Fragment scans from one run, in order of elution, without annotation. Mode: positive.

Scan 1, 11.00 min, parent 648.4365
[337.1017 0.6] [648.4367 100.0]

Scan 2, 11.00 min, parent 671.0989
[265.9595 1.2] [647.7700 1.3] [648.1029 89.2] [648.4368 100.0] [648.7712 64.3] [649.1060 31.4] [649.4392 11.4] [649.7742 3.2] [667.6835 1.3] [667.7822 1.0] [667.9362 1.5] [668.1208 1.2] [668.4590 1.3]

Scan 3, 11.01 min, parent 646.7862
[117.0901 29.7] [175.1313 29.1] [313.1967 36.8] [337.0999 100.0] [380.2416 39.2] [389.2475 64.5] [409.2609 72.6] [438.2830 85.5] [438.7851 33.4] [447.2849 76.2] [467.3051 64.2] [467.8090 36.8] [496.3246 57.8] [505.3283 58.0] [525.3452 33.2] [525.8480 29.9] [563.3690 61.2] [621.4122 87.4] [622.4147 36.0]

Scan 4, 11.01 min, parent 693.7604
[158.9612 6.4] [216.9197 8.6] [218.9180 2.6] [226.9487 24.2] [352.8955 2.4] [463.3534 2.9] [648.0110 2.6] [648.1016 99.6] [648.3563 3.4] [648.4357 100.0] [648.7722 66.5] [649.1053 27.8] [649.4399 11.8] [649.7709 4.1] [667.7944 2.5] [678.6918 2.9] [690.4803 10.1] [690.9836 10.0] [691.4577 36.1] [691.5635 5.6] [691.7902 42.9] [692.1251 23.2]

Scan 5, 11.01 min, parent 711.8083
[216.9177 3.6] [218.9143 1.5] [226.9469 6.1] [243.9369 2.0] [265.9574 2.1] [365.1288 6.4] [366.1347 4.3] [648.1033 12.3] [648.4432 8.5] [648.7737 6.6] [649.1106 2.9] [691.4539 4.8] [691.7912 3.5] [692.1241 3.9] [708.4852 5.3] [708.5955 2.5] [709.4711 4.6] [709.6724 1.7] [709.8755 2.1] [709.9896 2.1] [710.0913 1.8] [711.8102 100.0]

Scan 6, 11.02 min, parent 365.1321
[90.9758 84.2] [158.9628 53.5] [161.0167 3.8] [226.9491 24.3] [243.0960 6.8] [363.2074 4.1] [365.1329 100.0]

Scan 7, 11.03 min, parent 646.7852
[117.0884 29.6] [186.1220 32.7] [337.0997 100.0] [371.2362 34.2] [380.2395 35.5] [389.2453 47.6] [409.2615 63.1] [438.2821 55.1] [438.7847 36.9] [447.2866 74.8] [467.3047 46.0] [467.8075 29.8] [496.3259 37.2] [505.3297 59.0] [563.3674 60.6] [621.4120 52.6] [622.4127 33.3]

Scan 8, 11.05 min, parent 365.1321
[90.9755 64.9] [158.9629 46.5] [161.0156 3.6] [226.9486 17.4] [243.0968 8.8] [363.2171 2.5] [365.1323 100.0]

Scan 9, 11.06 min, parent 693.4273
[158.9636 5.7] [216.9191 6.7] [226.9492 15.0] [287.1454 2.5] [648.1025 86.1] [648.4374 100.0] [648.7712 70.8] [649.1068 27.4] [649.4429 9.1] [649.7803 2.8] [667.4512 11.0] [667.7825 11.7] [668.1204 9.5] [668.4515 2.8] [689.9518 2.8] [690.4813 4.5] [690.9818 3.8] [691.1166 3.0] [691.4565 50.4] [691.5533 4.8] [691.6238 2.2] [691.7934 57.1]

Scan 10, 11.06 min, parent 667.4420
[158.9622 1.0] [226.9482 2.4] [647.9456 1.3] [648.1027 100.0] [648.4376 100.0] [648.7720 58.6] [649.1061 22.4] [649.4427 5.7] [649.7717 1.0] [664.4643 1.3] [664.6003 1.2] [667.4494 22.0]

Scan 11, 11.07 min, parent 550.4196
[137.0564 3.1] [158.9604 3.3] [165.0773 5.9] [218.9186 2.6] [226.9514 3.5] [337.0993 11.0] [338.1032 5.7] [386.3730 5.0] [387.3767 2.8] [532.4142 4.6] [533.3942 3.1] [548.4713 3.7] [548.5118 3.2] [550.4210 100.0]

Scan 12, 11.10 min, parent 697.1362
[90.9756 3.2] [158.9624 6.7] [216.9204 3.0] [218.9178 4.2] [226.9496 22.3] [354.8928 1.8] [362.9175 1.7] [648.1036 38.0] [648.4377 72.7] [648.7728 57.6] [649.1071 30.8] [649.4293 9.8] [649.7727 5.3] [667.4379 2.0] [667.7806 2.3] [678.4421 2.9] [678.6971 2.4] [678.9510 2.2] [694.5762 1.9] [695.1083 2.5] [695.4708 2.2] [697.1359 100.0]

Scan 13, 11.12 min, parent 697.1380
[90.9776 2.9] [158.9610 8.6] [218.9151 5.9] [226.9489 27.1] [227.9556 2.2] [648.0533 3.0] [648.1039 22.8] [648.4373 56.2] [648.7723 56.8] [649.0230 2.9] [649.1063 23.4] [649.4382 4.2] [649.7913 2.4] [667.4492 2.8] [667.7892 2.9] [668.1263 3.8] [678.6917 3.5] [693.5858 2.4] [694.4377 2.5] [694.5789 2.8] [695.4659 7.1] [697.1354 100.0]

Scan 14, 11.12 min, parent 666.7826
[90.9747 2.2] [129.9820 1.2] [158.9622 2.1] [226.9487 5.9] [389.2487 1.2] [438.7892 1.1] [467.3058 1.3] [505.3281 1.2] [563.3766 1.1] [648.1029 99.2] [648.2551 1.2] [648.4380 100.0] [648.5875 1.2] [648.6649 1.4] [648.7730 43.3] [649.1061 13.9] [649.4398 4.5] [663.1050 1.3] [663.4568 8.0] [664.4549 3.9] [664.5992 5.0] [666.7780 24.5]

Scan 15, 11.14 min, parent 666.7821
[158.9625 5.3] [226.9478 9.5] [265.9594 2.1] [371.2362 1.6] [389.2514 1.9] [409.2652 3.1] [447.2946 2.3] [467.3056 1.8] [496.8260 1.8] [621.4094 2.1] [648.1022 100.0] [648.4370 99.0] [648.7689 42.7] [649.1060 22.4] [649.4418 3.2] [663.4562 9.3] [663.7784 2.4] [664.4589 4.3] [664.5953 4.3] [666.7809 49.1]

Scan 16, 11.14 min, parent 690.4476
[90.9762 2.5] [158.9613 4.5] [216.9211 6.6] [226.9491 13.6] [265.9607 2.1] [352.8940 3.6] [463.3557 2.7] [648.1038 28.9] [648.4387 32.7] [648.7748 13.0] [649.1041 5.2] [666.7724 7.5] [667.1147 12.2] [667.4491 98.3] [667.6555 2.8] [667.7850 100.0] [668.1182 59.3] [668.4518 28.1] [668.7886 12.4] [669.0804 2.0] [669.1224 2.9] [687.4415 1.9]

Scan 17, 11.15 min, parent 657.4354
[117.0906 3.3] [157.0988 3.8] [158.9634 3.6] [175.1299 3.4] [226.9507 6.4] [317.1738 5.8] [351.2206 5.5] [380.2432 11.9] [389.2476 7.0] [409.2631 12.2] [409.7657 4.3] [438.2828 9.0] [438.7804 4.6] [447.2821 6.0] [467.3069 10.1] [496.3242 6.6] [496.8350 4.2] [525.3541 3.7] [621.4158 3.6] [642.4343 5.8] [654.5786 3.5] [657.4343 100.0]

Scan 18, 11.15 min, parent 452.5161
[187.0351 12.5] [450.4045 35.7] [452.5131 100.0]

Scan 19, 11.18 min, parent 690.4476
[158.9615 2.5] [216.9217 3.1] [218.9208 1.0] [226.9494 6.7] [265.9567 1.2] [352.8956 1.8] [648.1037 6.0] [648.4381 6.1] [648.7706 3.9] [649.1158 1.7] [666.7815 5.0] [667.1131 5.6] [667.4501 83.6] [667.6034 1.1] [667.6711 1.9] [667.7833 100.0] [668.0396 2.2] [668.1185 59.1] [668.4543 27.9] [668.7868 11.4] [669.1237 4.0] [688.2100 1.2]

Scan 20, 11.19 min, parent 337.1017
[267.1532 2.5] [335.1800 10.2] [337.1016 100.0]

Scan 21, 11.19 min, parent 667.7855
[226.9478 0.6] [648.1044 3.2] [648.4376 3.2] [648.7715 1.7] [649.1105 0.6] [667.7850 100.0]

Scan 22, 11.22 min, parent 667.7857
[467.3029 0.5] [648.1052 1.3] [648.4404 1.4] [648.7729 0.8] [667.7849 100.0]

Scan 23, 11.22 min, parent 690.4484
[226.9502 3.4] [265.9607 1.0] [648.1083 1.3] [648.4390 1.1] [666.7770 2.3] [667.1149 2.2] [667.3096 1.1] [667.4502 94.0] [667.6890 1.8] [667.7849 100.0] [667.9769 1.0] [668.0281 1.5] [668.1194 66.3] [668.4536 36.0] [668.7872 13.4] [669.1206 2.7]

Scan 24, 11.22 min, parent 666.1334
[226.9505 46.3] [380.2444 36.1] [389.2434 26.1] [409.2692 38.7] [438.2839 58.2] [438.7844 25.3] [447.2876 52.1] [467.3060 33.1] [467.8076 26.4] [496.3274 37.7] [505.3300 40.9] [563.3737 36.3] [564.3784 26.7] [621.4116 39.7] [648.1005 100.0] [648.4382 64.1] [648.7733 43.9] [663.4575 85.3] [664.4621 29.4] [664.5938 25.9]

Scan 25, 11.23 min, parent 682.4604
[158.9618 3.5] [226.9453 5.7] [243.0971 3.1] [337.1013 42.0] [338.1053 8.7] [365.0926 6.2] [365.1324 74.6] [366.1359 27.8] [367.1381 2.2] [645.6784 2.8] [657.4346 6.1] [657.7710 9.6] [658.1083 5.3] [667.4541 11.4] [667.7852 4.2] [668.1111 6.5] [679.4497 4.1] [679.6038 2.7] [680.4608 4.7] [680.5928 10.9] [680.7946 2.6] [682.4584 100.0]

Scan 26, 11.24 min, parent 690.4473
[216.9189 1.0] [226.9492 2.0] [666.7805 1.1] [667.3442 1.7] [667.4512 88.4] [667.6325 1.0] [667.7847 100.0] [668.1206 64.7] [668.4540 29.7] [668.7886 12.6] [669.1241 3.0]

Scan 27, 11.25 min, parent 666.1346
[226.9490 64.4] [313.1964 34.0] [380.2417 41.5] [389.2482 66.8] [409.2662 40.4] [438.2827 71.1] [447.2881 52.5] [467.3077 59.8] [467.8099 36.1] [496.3281 49.6] [505.3329 48.3] [563.3737 50.1] [621.4112 65.1] [648.1048 67.7] [648.4388 68.8] [663.4603 100.0] [664.4635 39.0] [664.5981 65.5]

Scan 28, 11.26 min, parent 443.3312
[158.9644 1.9] [179.0681 5.2] [259.0347 2.6] [315.1000 4.2] [337.1061 2.8] [389.1636 4.4] [443.3308 100.0]

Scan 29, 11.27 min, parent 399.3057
[85.9964 1.9] [90.9760 1.7] [129.9862 11.6] [158.9626 2.0] [197.9711 2.5] [261.1086 1.8] [396.4441 2.0] [397.2905 5.5] [399.3043 100.0]

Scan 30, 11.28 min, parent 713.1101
[129.9847 1.6] [158.9622 2.1] [226.9512 2.9] [667.4516 96.1] [667.6504 2.8] [667.7866 100.0] [668.1208 66.0] [668.3666 2.1] [668.4537 38.1] [668.7872 13.5] [669.1177 3.5] [687.1318 2.9] [691.4552 2.2] [693.2070 3.0] [710.1263 4.3] [710.4683 3.2] [710.6675 1.9] [710.7461 1.6] [710.8026 25.8] [711.0386 1.8] [711.1390 35.1] [711.4766 23.5]

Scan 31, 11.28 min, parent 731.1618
[90.9749 2.1] [158.9617 2.1] [226.9498 14.5] [265.9624 2.3] [362.9221 1.9] [667.3807 2.1] [667.4486 16.3] [667.7883 17.0] [668.1166 7.2] [668.4592 3.3] [682.4554 2.9] [686.4335 1.9] [710.8042 4.2] [711.1404 6.3] [711.4783 1.8] [716.4766 1.9] [727.9323 4.2] [728.4880 5.0] [728.7368 2.1] [728.9910 3.3] [729.5096 1.8] [731.1600 100.0]

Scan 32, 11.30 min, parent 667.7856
[666.7803 0.5] [667.1146 0.7] [667.4507 91.4] [667.6537 0.6] [667.7852 100.0] [668.1194 67.4]

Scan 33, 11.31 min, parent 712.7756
[129.9854 1.8] [158.9609 2.4] [226.9478 4.8] [399.2082 1.7] [666.9520 1.5] [667.4504 91.0] [667.7853 100.0] [668.0078 1.4] [668.1201 68.8] [668.4514 27.8] [668.7892 13.1] [669.1237 2.8] [686.4611 2.1] [686.7921 2.5] [687.1292 4.2] [687.4617 1.8] [693.2026 2.0] [693.4455 1.9] [710.4670 1.7] [710.6700 2.0] [710.8033 25.6] [711.1412 41.3]

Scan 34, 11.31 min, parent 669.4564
[667.4506 88.5] [667.7852 100.0]

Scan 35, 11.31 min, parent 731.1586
[90.9754 3.8] [129.9881 2.2] [216.9222 2.6] [226.9476 17.7] [265.9589 4.0] [362.9265 2.9] [667.4510 28.5] [667.7852 26.6] [668.1206 16.1] [668.4477 6.4] [685.4412 4.2] [686.4332 37.8] [687.4340 28.8] [688.4406 7.2] [710.8030 5.6] [711.1356 8.0] [711.4741 7.4] [727.4317 2.9] [728.4845 3.3] [728.9932 2.4] [729.4817 6.3] [731.1588 100.0]

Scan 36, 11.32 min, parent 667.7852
[667.1216 0.5] [667.4504 89.9] [667.6448 0.6] [667.7852 100.0] [668.1194 67.0]

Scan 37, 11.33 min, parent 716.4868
[158.9622 2.3] [226.9491 5.0] [243.9402 2.1] [265.9591 1.5] [362.9234 1.0] [667.3488 1.5] [667.4515 50.9] [667.5400 1.1] [667.6564 2.1] [667.7863 100.0] [667.9740 1.1] [668.0096 1.1] [668.1189 74.6] [668.4537 36.5] [668.7910 15.8] [669.1306 4.1] [669.4534 1.6] [713.4855 1.3] [714.4690 1.0] [716.4839 32.5]

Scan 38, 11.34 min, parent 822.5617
[90.9766 1.4] [158.9630 1.5] [226.9517 4.6] [243.9411 2.1] [265.9584 1.9] [430.9072 1.1] [667.4536 5.2] [667.7019 1.0] [667.7830 3.6] [668.1150 2.7] [668.4579 1.2] [685.4279 2.9] [686.4357 1.2] [764.1917 1.5] [764.8516 1.5] [765.1953 1.2] [790.3020 1.3] [811.5529 1.3] [818.8826 1.9] [819.1914 1.3] [820.8859 1.4] [822.5629 100.0]

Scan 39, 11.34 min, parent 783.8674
[158.9604 3.3] [187.0392 2.4] [226.9491 10.2] [243.9355 2.6] [265.9637 4.0] [667.4514 7.7] [667.7850 11.7] [668.1191 9.2] [760.5181 2.8] [764.1860 17.1] [764.4296 2.7] [764.5178 21.1] [764.8574 13.3] [765.1879 8.0] [765.5276 3.7] [765.8462 2.6] [779.8580 4.6] [780.1914 15.4] [780.5263 7.5] [780.8555 3.4] [781.5242 2.7] [783.8690 100.0]

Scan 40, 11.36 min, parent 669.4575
[667.4510 88.2] [667.7855 100.0]

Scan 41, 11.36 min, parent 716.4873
[90.9754 1.2] [158.9621 1.9] [226.9474 8.1] [242.9243 1.9] [243.9390 2.2] [265.9562 1.6] [399.2055 1.3] [667.3714 2.9] [667.4523 51.5] [667.6667 2.4] [667.7869 100.0] [668.1215 92.0] [668.2766 2.0] [668.4523 34.3] [668.6610 1.4] [668.7889 16.8] [669.1291 2.9] [669.4612 1.6] [691.4694 1.6] [714.6451 1.5] [714.9641 1.3] [716.4840 59.6]

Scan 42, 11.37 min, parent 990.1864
[158.9652 1.1] [226.9459 5.7] [243.9405 1.4] [362.9236 1.9] [379.9127 1.3] [430.9123 2.3] [447.9015 1.4] [667.7819 1.3] [692.7980 1.1] [990.1833 100.0]

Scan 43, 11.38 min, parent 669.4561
[667.4519 87.9] [667.7864 100.0]

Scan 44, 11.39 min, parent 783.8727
[226.9491 9.0] [243.9380 1.8] [379.9160 1.8] [447.9020 2.0] [496.3325 2.3] [667.4465 7.3] [667.7856 9.5] [668.1198 5.1] [668.4550 3.2] [764.1899 7.5] [764.5259 11.7] [764.8584 9.5] [765.1894 5.6] [765.5148 5.6] [768.3017 2.2] [779.8649 5.8] [780.1946 17.9] [780.3316 1.8] [780.5259 10.4] [780.8594 5.0] [781.5167 2.1] [783.8702 100.0]

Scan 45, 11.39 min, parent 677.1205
[129.9849 12.1] [158.9627 11.4] [226.9482 12.9] [265.9600 24.9] [266.9654 5.0] [337.1010 49.4] [338.1034 8.6] [365.1331 100.0] [366.1377 16.4] [495.2651 10.4] [551.3229 15.8] [607.3939 9.3] [659.9293 4.4] [660.1854 5.1] [660.4464 5.7] [661.4540 4.6] [661.7877 5.4] [663.4468 4.7] [674.5406 6.9] [675.4839 15.9] [675.5482 6.6] [677.1187 96.7]

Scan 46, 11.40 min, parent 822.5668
[90.9756 1.1] [158.9632 1.7] [216.9188 1.9] [226.9485 7.8] [265.9550 2.0] [362.9197 1.4] [667.4525 3.2] [667.7879 2.6] [668.1131 3.4] [668.4616 1.6] [685.4346 1.9] [764.5270 2.7] [764.8532 1.4] [779.8740 1.7] [784.1902 1.2] [819.5451 1.3] [822.5656 100.0]

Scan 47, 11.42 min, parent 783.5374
[158.9635 4.0] [226.9487 12.1] [243.9368 2.8] [265.9620 2.6] [667.4542 4.5] [667.7835 4.4] [668.1231 4.4] [668.4582 2.7] [764.1924 4.5] [764.5226 8.3] [764.8521 6.0] [765.1891 3.5] [765.2661 2.1] [765.5094 4.0] [779.5215 4.0] [779.8577 31.2] [780.1940 25.9] [780.5245 14.4] [780.8672 5.8] [781.5248 2.1] [781.5811 2.3] [783.5357 100.0]

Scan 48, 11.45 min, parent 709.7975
[226.9483 3.9] [365.1325 41.9] [366.1386 12.3] [667.4511 37.8] [667.7850 37.5] [668.1180 17.6] [668.4488 9.3] [668.7835 3.1] [686.1301 12.4] [686.4611 13.1] [686.7985 95.8] [687.1331 100.0] [687.3277 2.7] [687.3795 2.7] [687.4679 53.4] [687.8003 29.2] [688.1398 12.4] [706.4709 3.4] [706.7253 4.0] [706.9790 4.3] [707.4847 12.7] [707.7166 3.3]

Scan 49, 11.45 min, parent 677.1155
[129.9859 8.9] [158.9619 9.4] [197.9749 3.6] [215.1440 3.5] [226.9501 12.9] [265.9597 14.2] [337.1028 45.4] [338.1051 8.5] [351.2209 4.1] [365.1335 100.0] [366.1345 13.8] [438.2845 5.9] [447.2856 6.4] [467.3052 7.9] [496.3256 6.8] [660.1810 3.5] [661.7836 4.6] [662.1191 5.0] [674.5521 5.9] [675.4809 10.4] [675.5723 5.6] [677.1160 75.7]

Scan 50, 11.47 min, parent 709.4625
[226.9489 3.9] [365.1346 21.7] [366.1389 4.0] [667.4536 10.4] [667.7870 11.7] [668.1187 8.0] [668.4583 3.2] [686.1246 3.7] [686.4620 4.6] [686.6501 1.3] [686.8000 79.5] [687.1345 100.0] [687.3534 1.3] [687.4696 61.7] [687.8024 29.6] [688.1390 11.3] [688.4686 2.8] [706.4797 2.5] [706.7318 1.3] [706.9696 1.8] [707.4877 6.6] [707.7142 2.5]

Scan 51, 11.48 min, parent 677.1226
[129.9857 9.9] [158.9615 13.5] [226.9492 20.5] [265.9606 17.7] [337.1021 55.9] [338.1042 9.4] [351.2216 6.4] [365.1332 100.0] [366.1361 24.7] [371.2398 5.3] [380.2456 5.7] [389.2490 7.3] [409.2671 13.6] [438.2839 12.1] [438.7867 5.2] [447.2944 7.7] [467.3114 11.0] [467.8042 6.4] [496.3307 7.0] [525.3471 5.6] [675.4738 10.4] [677.1193 75.8]

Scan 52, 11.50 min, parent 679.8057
[117.0909 6.3] [337.1034 43.7] [338.1043 6.1] [351.2204 5.8] [365.1331 100.0] [366.1374 24.5] [380.2461 12.1] [389.2522 9.9] [409.2645 18.0] [409.7647 7.2] [438.2885 12.6] [438.7883 9.8] [447.2872 12.0] [467.3039 19.3] [496.3297 9.7] [505.3312 5.9] [525.3433 6.4] [676.7878 65.5] [677.1188 72.0] [677.4546 44.6] [677.7834 23.6] [678.1218 11.7]

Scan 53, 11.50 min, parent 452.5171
[187.0320 3.5] [450.4056 14.9] [452.5151 100.0]

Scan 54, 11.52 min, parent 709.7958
[365.1347 8.8] [366.1396 2.5] [667.4485 2.8] [667.7902 2.0] [668.1232 1.3] [686.1261 2.0] [686.4533 2.2] [686.8000 87.8] [686.8900 1.5] [686.9679 1.8] [687.0226 1.8] [687.1345 100.0] [687.3052 1.1] [687.4694 74.1] [687.8043 33.9] [688.1371 13.8] [688.4698 2.8] [706.4787 1.1] [706.7303 1.0] [707.4869 4.6] [707.9686 1.4] [708.2137 1.3]

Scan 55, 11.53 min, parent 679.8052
[117.0907 7.6] [226.9509 8.9] [337.1039 45.8] [365.1336 100.0] [366.1370 23.7] [371.2366 10.7] [380.2437 15.0] [380.7451 7.8] [389.2494 13.6] [409.2651 17.9] [409.7667 7.9] [438.2845 20.4] [438.7892 11.5] [447.2895 13.5] [467.3072 20.2] [496.3269 14.7] [525.3536 9.3] [525.8586 7.5] [676.7798 36.0] [677.1179 47.5] [677.4547 37.4] [677.7946 13.2]

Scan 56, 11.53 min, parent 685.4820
[117.0889 16.5] [313.1980 21.0] [380.2442 19.9] [389.2491 32.5] [409.2650 31.3] [438.2858 48.3] [447.2871 26.6] [467.3072 34.6] [496.3274 36.9] [505.3271 18.6] [525.3521 17.0] [563.3798 18.8] [667.4517 100.0] [667.7924 95.6] [668.1218 59.7] [679.4542 32.4] [680.4601 18.8] [681.9313 19.7] [682.1985 23.9] [682.4554 21.0]

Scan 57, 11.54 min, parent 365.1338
[90.9758 65.1] [105.0337 2.9] [158.9633 41.3] [161.0154 2.2] [226.9513 17.9] [243.0984 6.1] [363.2081 2.2] [365.1339 100.0]

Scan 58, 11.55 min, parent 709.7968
[365.1340 7.3] [366.1382 1.3] [667.7816 1.2] [686.4653 1.4] [686.8009 92.9] [687.1354 100.0] [687.4691 65.8] [687.8041 35.6] [688.1386 13.3] [688.4749 3.3] [707.4799 3.1] [707.7177 2.0] [707.9674 1.4]

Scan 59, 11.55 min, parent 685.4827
[226.9500 29.4] [389.2483 31.9] [409.2658 51.4] [438.2862 39.4] [447.2891 37.2] [467.3059 61.3] [496.3279 49.9] [505.3313 32.8] [525.3495 34.3] [554.3690 32.7] [563.3738 36.3] [621.4183 40.4] [667.4525 100.0] [667.7866 74.8] [668.1154 42.7] [679.4581 52.7] [681.9401 25.2] [682.2023 25.6] [682.4572 34.5] [682.6882 25.2] [683.4022 25.4]

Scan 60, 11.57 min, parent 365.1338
[90.9753 61.5] [158.9631 48.6] [226.9498 27.8] [243.1003 6.1] [365.1336 100.0]

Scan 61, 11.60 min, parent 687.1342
[686.4592 0.8] [686.8000 90.7] [687.1343 100.0] [687.4688 68.1]

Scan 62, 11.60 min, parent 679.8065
[117.0905 18.5] [175.1313 13.4] [313.1983 16.4] [337.1028 49.8] [351.2224 14.9] [365.1344 100.0] [366.1365 18.5] [380.2445 25.7] [380.7466 12.5] [389.2489 31.3] [409.2649 47.7] [409.7684 23.5] [438.2856 40.0] [438.7872 18.3] [447.2906 30.1] [467.3080 43.5] [467.8111 19.8] [496.3275 31.7] [496.8309 15.8] [505.3320 18.6] [525.3506 21.7] [554.3690 14.9]

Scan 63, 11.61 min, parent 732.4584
[158.9627 3.8] [226.9498 12.9] [265.9606 1.8] [686.4634 2.5] [686.8008 87.4] [686.9759 2.2] [687.0484 3.2] [687.1355 100.0] [687.4687 65.4] [687.5916 2.7] [687.8032 27.0] [688.1409 12.9] [688.4711 4.3] [706.4806 4.7] [710.8107 1.8] [718.7154 1.9] [729.4716 2.9] [729.9813 3.6] [730.1552 21.6] [730.2886 2.3] [730.4877 25.6] [730.8223 18.6]

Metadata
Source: Homo sapiens
Acquired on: impact
Study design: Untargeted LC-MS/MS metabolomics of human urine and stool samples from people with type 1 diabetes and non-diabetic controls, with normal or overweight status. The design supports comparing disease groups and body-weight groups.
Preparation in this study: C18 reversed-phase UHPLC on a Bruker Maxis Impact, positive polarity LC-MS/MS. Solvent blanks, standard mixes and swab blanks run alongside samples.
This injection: method: C18 RP-UHPLC, positive mode, Bruker Maxis Impact; material: Stool
Project: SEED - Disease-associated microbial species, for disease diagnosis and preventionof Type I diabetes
